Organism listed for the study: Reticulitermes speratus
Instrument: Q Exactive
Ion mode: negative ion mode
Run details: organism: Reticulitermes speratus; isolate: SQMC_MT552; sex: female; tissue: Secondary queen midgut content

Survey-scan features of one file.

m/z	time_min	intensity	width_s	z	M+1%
458.8598	36.26	1.6e4	49	-	-
257.9596	36.26	1.4e4	29	-	-
327.8772	36.26	1.4e4	69	-	-
533.8069	36.32	1.9e4	51	-	-
814.5003	36.32	1.5e4	11	-	-
480.8515	36.32	1.4e4	51	-	-
598.4968	36.35	3.5e4	21	-	-
715.5758	36.35	2.8e4	51	-	-
625.5161	36.35	2.6e4	17	-	-
482.8113	36.35	2.1e4	30	-	-
315.9648	36.35	1.8e4	41	-	-
424.8178	36.35	1.8e4	115	-	-
350.8584	36.35	1.7e4	23	-	-
407.8615	36.35	1.7e4	136	-	-
254.9057	36.35	1.6e4	45	-	-
440.7916	36.35	1.6e4	47	-	-
550.7984	36.35	1.6e4	14	-	-
495.8437	36.35	1.4e4	61	-	-
592.8362	36.38	2.0e4	92	-	-
324.9426	36.38	1.9e4	158	-	-
434.8718	36.38	1.8e4	70	-	-
468.8233	36.38	1.5e4	45	-	-
253.9548	36.38	1.4e4	63	-	-
294.9534	36.41	1.8e4	60	-	-
581.3727	36.41	1.7e4	8	-	-
798.6107	36.45	2.4e4	8	-	-
308.9069	36.45	1.6e4	66	-	-
468.8962	36.45	1.3e4	63	-	-
542.8224	36.48	1.8e4	41	-	-
840.6135	36.48	1.8e4	18	-	-
516.8178	36.48	1.5e4	74	-	-
443.8314	36.51	1.4e4	67	-	-
304.9389	36.51	1.4e4	76	-	-
608.8111	36.55	2.2e4	88	-	-
487.8110	36.55	2.0e4	60	-	-
309.8606	36.55	1.6e4	134	-	-
357.8542	36.55	1.5e4	62	-	-
803.6280	36.58	3.2e4	16	-	-
493.8285	36.58	1.4e4	26	-	-
630.8018	36.61	1.9e4	37	-	-
624.7851	36.61	1.5e4	51	-	-
473.8363	36.61	1.4e4	37	-	-
718.5393	36.65	2.0e4	14	-	-
547.1540	36.72	1.4e4	49	-	-
968.5810	36.78	2.8e4	15	-	-
861.3907	36.78	1.8e4	136	-	-
906.5393	36.78	1.5e4	10	-	-
1052.5414	36.78	1.4e4	13	-	-
248.8999	36.82	2.1e4	88	-	-
277.8767	36.82	1.6e4	45	-	-
628.5519	36.86	2.7e4	9	-	-
430.8855	36.86	1.4e4	33	-	-
342.1175	36.89	1.9e4	208	-	-
812.5422	36.93	2.7e4	8	-	-
586.8194	36.93	1.5e4	35	-	-
437.8467	36.97	1.7e4	90	-	-
523.8493	36.97	1.6e4	117	-	-
368.8890	36.97	1.5e4	35	-	-
718.5388	37.00	2.7e4	10	1	56
482.8108	37.00	1.5e4	14	-	-
622.5411	37.00	1.5e4	10	-	-
294.8851	37.03	2.4e4	368	-	-
302.9435	37.03	1.9e4	29	-	-
454.8923	37.03	1.7e4	86	-	-
640.5516	37.06	2.1e4	10	-	-
681.5107	37.06	1.5e4	21	-	-
858.5157	37.13	3.0e4	11	-	-
325.8621	37.13	2.7e4	65	-	-
369.8702	37.13	1.5e4	292	-	-
627.5316	37.17	3.0e4	17	-	-
488.8270	37.17	1.9e4	25	-	-
532.9248	37.17	1.5e4	53	-	-
377.8455	37.17	1.5e4	309	-	-
265.8508	37.20	1.9e4	189	-	-
283.9291	37.20	1.6e4	23	-	-
385.0564	37.20	1.5e4	38	-	-
446.9878	37.25	3.2e4	42	-	-
652.5518	37.25	2.8e4	9	-	-
355.1007	37.25	2.6e4	19	-	-
505.8010	37.25	1.8e4	23	-	-
698.9094	37.25	1.7e4	35	-	-
221.9464	37.25	1.7e4	31	-	-
471.1346	37.25	1.5e4	17	-	-
313.2386	37.25	1.4e4	104	-	-
958.4737	37.28	3.4e4	8	-	-
252.9963	37.28	2.7e4	13	-	-
622.5409	37.28	2.5e4	8	-	-
539.8238	37.28	2.4e4	150	-	-
305.9175	37.28	1.8e4	233	-	-
251.9823	37.28	1.7e4	21	-	-
463.8963	37.28	1.5e4	29	-	-
253.9548	37.28	1.4e4	60	-	-
462.0317	37.28	1.4e4	46	-	-
306.9187	37.28	1.4e4	124	-	-
368.0054	37.32	1.5e4	111	-	-
496.8260	37.32	1.5e4	37	-	-
492.8053	37.32	1.4e4	64	-	-
434.8717	37.35	1.7e4	29	-	-
270.8911	37.35	1.6e4	122	-	-
789.5478	37.35	1.5e4	48	-	-
714.5441	37.35	1.5e4	17	-	-
446.9047	37.38	2.1e4	128	-	-
846.6231	37.38	1.7e4	12	-	-
343.8944	37.38	1.4e4	8	-	-
277.8768	37.38	1.4e4	43	-	-
248.9092	37.42	1.4e4	134	-	-
304.9388	37.42	1.4e4	14	-	-
437.8468	37.45	1.5e4	144	-	-
514.8911	37.45	1.5e4	16	-	-
308.9607	37.52	1.5e4	21	-	-
307.8559	37.52	1.4e4	22	-	-
706.5313	37.55	2.6e4	8	-	-
391.8875	37.55	1.7e4	200	-	-
426.9083	37.55	1.4e4	176	-	-
507.8006	37.55	1.4e4	41	-	-
530.8660	37.58	2.3e4	199	-	-
370.9311	37.58	2.0e4	154	-	-
348.9400	37.58	1.9e4	56	-	-
487.8108	37.58	1.8e4	126	-	-
434.1647	37.58	1.4e4	27	-	-
468.8239	37.65	2.0e4	39	-	-
489.8280	37.68	1.6e4	31	-	-
374.8955	37.68	1.4e4	248	-	-
644.5388	37.71	2.5e4	12	-	-
480.8516	37.71	1.8e4	104	-	-
608.8108	37.71	1.8e4	122	-	-
495.8435	37.71	1.6e4	25	-	-
742.5758	37.74	2.6e4	8	-	-
846.6235	37.74	2.1e4	14	-	-
826.5583	37.74	1.6e4	16	-	-
842.5328	37.74	1.5e4	10	-	-
614.5282	37.74	1.5e4	15	-	-
602.5284	37.74	1.5e4	12	-	-
676.7986	37.74	1.4e4	82	-	-
408.8946	37.74	1.4e4	127	-	-
300.9021	37.77	1.6e4	54	-	-
424.9105	37.77	1.4e4	65	-	-
646.7761	37.81	1.5e4	204	-	-
500.7844	37.90	2.3e4	16	-	-
416.8460	37.90	2.2e4	12	-	-
695.5477	37.93	1.5e4	8	-	-
558.7980	37.93	1.4e4	10	-	-
325.9064	37.97	2.2e4	69	-	-
262.9116	37.97	1.5e4	226	-	-
452.8496	37.97	1.4e4	53	-	-
484.8700	38.00	2.2e4	383	-	-
400.9088	38.00	2.1e4	187	-	-
644.5390	38.03	1.4e4	8	-	-
818.6278	38.07	3.4e4	16	1	47
614.8280	38.07	1.8e4	111	-	-
742.5760	38.07	1.7e4	10	-	-
458.8600	38.07	1.6e4	88	-	-
316.9477	38.13	2.3e4	248	-	-
396.8903	38.13	1.8e4	73	-	-
482.8111	38.13	1.4e4	147	-	-
469.7801	38.16	3.4e4	10	-	-
626.5278	38.16	2.9e4	8	-	-
465.7852	38.16	1.5e4	12	-	-
490.2860	38.16	1.4e4	149	-	-
475.8124	38.23	2.5e4	515	-	-
880.5084	38.23	1.9e4	14	-	-
858.5174	38.23	1.9e4	10	-	-
446.8330	38.23	1.3e4	45	-	-
451.8676	38.27	1.7e4	33	-	-
521.8094	38.30	2.0e4	37	-	-
350.8579	38.30	1.6e4	16	-	-
273.8815	38.30	1.4e4	151	-	-
369.8603	38.33	2.3e4	87	-	-
346.8731	38.33	1.4e4	206	-	-
601.7942	38.36	1.6e4	206	-	-
568.8313	38.36	1.4e4	96	-	-
384.8632	38.39	2.4e4	143	-	-
468.4497	38.39	2.0e4	8	-	-
294.9534	38.43	1.6e4	51	-	-
788.5441	38.46	3.0e4	18	-	-
869.6381	38.49	2.3e4	8	-	-
328.9034	38.49	2.2e4	158	-	-
386.8606	38.49	1.5e4	119	-	-
469.9665	38.49	1.4e4	22	-	-
821.6330	38.52	2.7e4	8	-	-
306.9096	38.52	1.4e4	21	-	-
510.8008	38.59	1.4e4	14	-	-
243.9469	38.59	1.4e4	55	-	-
520.7764	38.63	1.5e4	49	-	-
459.8392	38.66	2.6e4	328	-	-
630.8025	38.66	1.9e4	27	-	-
668.5835	38.66	1.8e4	14	-	-
682.5321	38.69	1.8e4	9	-	-
500.7845	38.72	2.1e4	12	-	-
592.8359	38.72	1.9e4	90	-	-
742.5765	38.72	1.5e4	12	-	-
780.5917	38.78	2.7e4	12	1	58
373.9791	38.78	1.6e4	36	-	-
726.6257	38.82	1.7e4	10	-	-
412.8644	38.85	2.9e4	181	-	-
700.5181	38.85	1.9e4	20	-	-
434.1646	38.92	1.5e4	43	-	-
840.5512	38.96	3.5e4	8	-	-
628.5437	38.96	2.3e4	13	-	-
438.9180	38.99	1.9e4	121	-	-
430.8855	38.99	1.4e4	261	-	-
467.4466	39.09	1.5e4	14	-	-
312.9127	39.09	1.4e4	137	-	-
354.9573	39.12	1.5e4	155	-	-
381.9999	39.12	1.4e4	103	-	-
449.8461	39.15	3.2e4	517	-	-
835.6316	39.19	1.9e4	20	-	-
542.8222	39.19	1.5e4	126	-	-
469.9665	39.19	1.4e4	76	-	-
425.8417	39.23	2.2e4	253	-	-
490.8127	39.26	1.5e4	237	-	-
291.8835	39.29	1.4e4	97	-	-
489.8278	39.37	1.5e4	48	-	-
555.7982	39.41	1.7e4	67	-	-
624.7852	39.41	1.4e4	166	-	-
472.8360	39.49	3.5e4	281	-	-
344.8772	39.49	2.6e4	518	-	-
307.8560	39.49	1.5e4	64	-	-
640.5889	39.53	1.9e4	11	-	-
627.5600	39.62	2.5e4	12	-	-
654.5788	39.62	1.8e4	8	-	-
286.8650	39.62	1.7e4	201	-	-
496.8258	39.68	1.6e4	105	-	-
359.8696	39.75	1.5e4	44	-	-
485.8395	39.75	1.4e4	16	-	-
428.8381	39.79	2.8e4	49	-	-
416.8830	39.85	3.4e4	584	-	-
500.8442	39.85	2.7e4	439	-	-
443.8310	39.88	1.5e4	168	-	-
296.8823	39.91	3.4e4	631	-	-
756.5907	39.91	3.0e4	16	1	60
546.8403	39.98	3.4e4	325	-	-
811.6313	40.01	1.7e4	23	1	75
837.6459	40.05	3.3e4	25	-	-
584.8055	40.05	1.5e4	166	-	-
424.8177	40.05	1.4e4	43	-	-
321.9039	40.08	2.7e4	736	-	-
838.6503	40.15	2.3e4	25	-	-
826.5947	40.18	1.8e4	8	-	-
454.8923	40.21	1.5e4	188	-	-
424.9101	40.24	1.4e4	28	-	-
508.7802	40.24	1.4e4	59	-	-
533.8070	40.28	2.2e4	86	-	-
341.8802	40.35	2.4e4	359	-	-
754.6563	40.44	2.9e4	11	-	-
710.5634	40.44	1.8e4	8	-	-
304.9389	40.44	1.5e4	67	-	-
540.8232	40.47	3.3e4	406	-	-
338.8668	40.57	2.4e4	32	-	-
232.9144	40.61	2.3e4	184	-	-
728.6414	40.64	1.9e4	12	-	-
452.8503	40.72	1.4e4	192	-	-
409.0363	40.74	1.4e4	144	-	-
562.8142	40.77	3.3e4	290	-	-
496.1571	40.81	1.4e4	120	-	-
368.8888	40.81	1.4e4	40	-	-
432.8566	40.90	3.3e4	517	-	-
601.7948	40.93	1.6e4	124	-	-
442.8823	40.96	1.7e4	47	-	-
343.8944	41.05	1.4e4	124	-	-
668.6199	41.14	1.4e4	7	-	-
516.8178	41.25	2.1e4	82	-	-
503.9462	41.25	1.5e4	107	-	-
712.6462	41.25	1.4e4	10	-	-
738.6625	41.25	1.4e4	15	-	-
500.7846	41.31	2.3e4	12	-	-
510.8005	41.31	1.3e4	80	-	-
556.7970	41.33	1.6e4	193	1	45
411.8821	41.41	1.8e4	350	-	-
259.9338	41.50	2.4e4	351	-	-
488.8094	41.64	1.7e4	33	-	-
307.8561	41.66	2.9e4	11	-	-
310.8579	41.66	1.8e4	18	-	-
327.8590	41.66	1.5e4	15	-	-
273.8932	41.75	1.7e4	67	-	-
542.8228	41.75	1.5e4	22	-	-
307.8899	41.77	1.6e4	36	-	-
295.0434	41.77	1.4e4	72	-	-
391.8519	41.83	3.1e4	421	-	-
332.8611	41.83	1.4e4	130	-	-
446.8343	41.86	1.5e4	12	-	-
782.6889	41.88	1.5e4	12	-	-
564.8132	41.88	1.4e4	59	-	-
307.8560	41.93	2.8e4	6	-	-
427.8562	41.93	2.0e4	176	-	-
443.8304	41.93	1.5e4	95	-	-
440.7916	41.93	1.4e4	43	-	-
448.8309	42.03	2.3e4	247	-	-
402.8345	42.03	1.9e4	29	-	-
726.6609	42.03	1.4e4	7	-	-
756.6727	42.09	2.0e4	13	-	-
437.8466	42.12	1.4e4	96	-	-
532.7919	42.31	1.6e4	86	-	-
660.7087	42.45	2.7e4	8	-	-
432.8202	42.45	1.7e4	5	-	-
380.8436	42.45	1.6e4	66	-	-
309.8602	42.50	1.4e4	51	-	-
307.8561	42.54	3.1e4	16	-	-
335.8622	42.54	1.5e4	21	-	-
310.8578	42.54	1.4e4	12	-	-
696.6514	42.57	1.9e4	8	-	-
437.8583	42.68	1.4e4	45	-	-
740.6766	42.71	2.2e4	8	-	-
557.8328	42.75	3.2e4	13	-	-
505.8019	42.80	1.4e4	20	-	-
458.8596	42.83	1.4e4	115	-	-
332.8500	42.96	1.6e4	128	-	-
494.0496	43.02	1.4e4	91	-	-
446.8339	43.07	1.5e4	16	-	-
578.7882	43.15	1.6e4	9	-	-
357.8542	43.29	1.5e4	138	-	-
784.7038	43.46	1.4e4	6	-	-
282.9066	43.52	1.5e4	156	-	-
354.8409	43.52	1.4e4	156	-	-
453.8216	43.70	1.6e4	62	-	-
500.7844	43.80	2.4e4	6	-	-
316.8758	43.80	2.1e4	212	-	-
406.8536	43.87	1.4e4	43	-	-
768.7077	43.97	2.1e4	12	1	53
488.8271	44.10	1.4e4	62	-	-
270.8798	44.45	2.0e4	131	-	-
454.8923	44.60	1.5e4	25	-	-
307.8560	44.63	1.9e4	9	-	-
401.9249	44.69	1.6e4	65	-	-
407.8257	44.72	1.7e4	118	-	-
254.9056	44.85	1.9e4	505	-	-
400.8370	44.88	2.4e4	116	-	-
451.8676	44.88	1.4e4	23	-	-
829.5458	45.01	2.0e4	6	-	-
265.8509	45.34	2.0e4	48	-	-
555.8375	45.79	2.7e4	14	-	-
537.7677	45.79	2.7e4	8	-	-
465.7852	45.79	2.1e4	8	-	-
501.7861	45.79	2.0e4	8	-	-
361.8895	45.83	3.1e4	14	-	-
399.8538	45.83	2.3e4	20	-	-
416.8458	45.83	2.1e4	12	-	-
445.8502	45.83	1.6e4	12	-	-
236.9293	45.83	1.5e4	96	-	-
487.9718	46.51	1.9e4	366	-	-
778.5871	46.54	1.7e4	12	-	-
751.5682	46.54	1.6e4	12	-	-
503.9459	46.83	1.9e4	97	-	-
451.8680	47.07	1.4e4	20	-	-
279.8567	47.43	2.6e4	788	-	-
452.0028	47.75	1.4e4	85	-	-
387.1144	47.80	1.7e4	9	-	-
257.9133	47.86	1.4e4	145	-	-
253.9549	47.90	1.5e4	178	-	-
270.8798	48.46	1.6e4	104	-	-
358.8512	48.95	1.4e4	10	-	-
310.8576	48.97	1.4e4	12	-	-
472.8346	49.01	2.4e4	12	-	-
349.8672	49.01	1.5e4	12	-	-
274.8899	49.04	1.5e4	12	-	-
469.9664	49.26	1.5e4	101	-	-
472.8344	49.28	2.1e4	10	-	-
488.8080	49.32	2.4e4	11	-	-
358.8513	49.32	1.8e4	12	-	-
349.8671	49.32	1.6e4	12	-	-
375.8429	49.32	1.6e4	12	-	-
350.9108	49.32	1.5e4	12	-	-
336.8586	49.57	3.4e4	9	-	-
363.9512	49.83	1.4e4	47	-	-
236.9292	49.96	1.4e4	24	-	-
401.9243	50.08	2.2e4	196	-	-
349.8669	50.16	3.4e4	13	-	-
335.8619	50.16	3.0e4	14	-	-
404.8462	50.16	1.9e4	16	1	34
395.9079	50.16	1.4e4	13	-	-
443.8297	50.16	1.4e4	26	-	-
324.8459	50.16	1.4e4	8	-	-
340.8546	50.16	1.4e4	10	-	-
452.2938	50.21	2.5e4	135	-	-
331.9324	50.21	1.9e4	410	-	-
496.7881	50.24	2.8e4	11	-	-
350.9108	50.24	2.6e4	15	-	-
488.8076	50.24	2.5e4	13	-	-
499.7866	50.24	2.2e4	12	-	-
340.8354	50.24	2.0e4	11	-	-
521.7737	50.24	1.8e4	8	-	-
326.8297	50.24	1.7e4	11	-	-
453.7860	50.24	1.5e4	11	-	-
586.8539	50.24	1.3e4	29	-	-
357.8799	50.43	1.4e4	150	-	-
582.7445	50.51	2.1e4	6	-	-
566.7707	50.51	1.6e4	8	-	-
334.8637	50.51	1.6e4	8	-	-
411.9526	50.53	2.8e4	345	-	-
363.9521	50.53	1.6e4	22	-	-
482.7888	50.79	2.0e4	6	-	-
521.7740	50.79	1.7e4	10	-	-
255.8220	51.04	1.4e4	64	-	-
468.0151	51.09	1.4e4	38	-	-
249.1492	51.75	1.4e4	22	-	-
443.8296	51.84	1.5e4	25	-	-
484.7886	51.90	2.5e4	9	-	-
385.8329	51.90	2.1e4	30	-	-
343.0450	51.90	1.9e4	73	-	-
332.9217	51.90	1.4e4	59	-	-
